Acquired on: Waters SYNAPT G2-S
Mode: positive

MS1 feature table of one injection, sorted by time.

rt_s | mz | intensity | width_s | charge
396 | 243.121 | 1.4e2 | 14 | -
397 | 194.999 | 1.7e2 | 11 | -
397 | 184.940 | 1.6e2 | 29 | -
397 | 136.957 | 1.3e2 | 8 | -
397 | 162.950 | 1.0e2 | 8 | -
399 | 280.940 | 1.7e2 | 36 | -
399 | 265.106 | 1.7e2 | 11 | -
399 | 247.929 | 1.5e2 | 8 | -
399 | 204.980 | 1.5e2 | 9 | -
399 | 319.137 | 1.3e2 | 19 | -
399 | 154.932 | 1.2e2 | 10 | -
400 | 197.920 | 1.7e2 | 18 | -
400 | 319.086 | 1.6e2 | 11 | -
400 | 155.974 | 1.3e2 | 26 | -
400 | 477.233 | 1.1e2 | 5 | -
400 | 194.927 | 1.0e2 | 8 | -
401 | 236.907 | 1.7e2 | 16 | -
401 | 105.935 | 1.1e2 | 14 | -
401 | 287.889 | 1.1e2 | 8 | -
402 | 201.923 | 1.8e2 | 17 | -
402 | 204.980 | 1.5e2 | 9 | -
402 | 207.032 | 1.5e2 | 10 | -
402 | 273.890 | 1.5e2 | 10 | -
404 | 301.128 | 1.6e2 | 6 | -
404 | 277.920 | 1.5e2 | 15 | -
404 | 418.263 | 1.4e2 | 17 | -
404 | 232.956 | 1.0e2 | 13 | -
405 | 152.980 | 1.7e2 | 7 | -
405 | 172.991 | 1.5e2 | 11 | -
406 | 221.116 | 1.5e2 | 7 | -
406 | 213.023 | 1.4e2 | 11 | -
408 | 119.087 | 1.7e2 | 9 | -
408 | 249.041 | 1.7e2 | 8 | -
408 | 116.985 | 1.6e2 | 18 | -
408 | 215.089 | 1.5e2 | 14 | -
408 | 223.944 | 1.4e2 | 15 | -
408 | 119.050 | 1.3e2 | 13 | -
408 | 260.888 | 1.3e2 | 9 | -
409 | 155.155 | 1.6e2 | 9 | -
410 | 243.122 | 1.7e2 | 6 | -
410 | 116.985 | 1.6e2 | 18 | -
410 | 235.093 | 1.5e2 | 11 | -
410 | 441.297 | 1.1e2 | 9 | -
411 | 192.139 | 1.7e2 | 24 | -
411 | 283.115 | 1.5e2 | 9 | -
412 | 300.896 | 1.5e2 | 27 | -
413 | 174.934 | 1.7e2 | 19 | -
413 | 224.953 | 1.6e2 | 8 | -
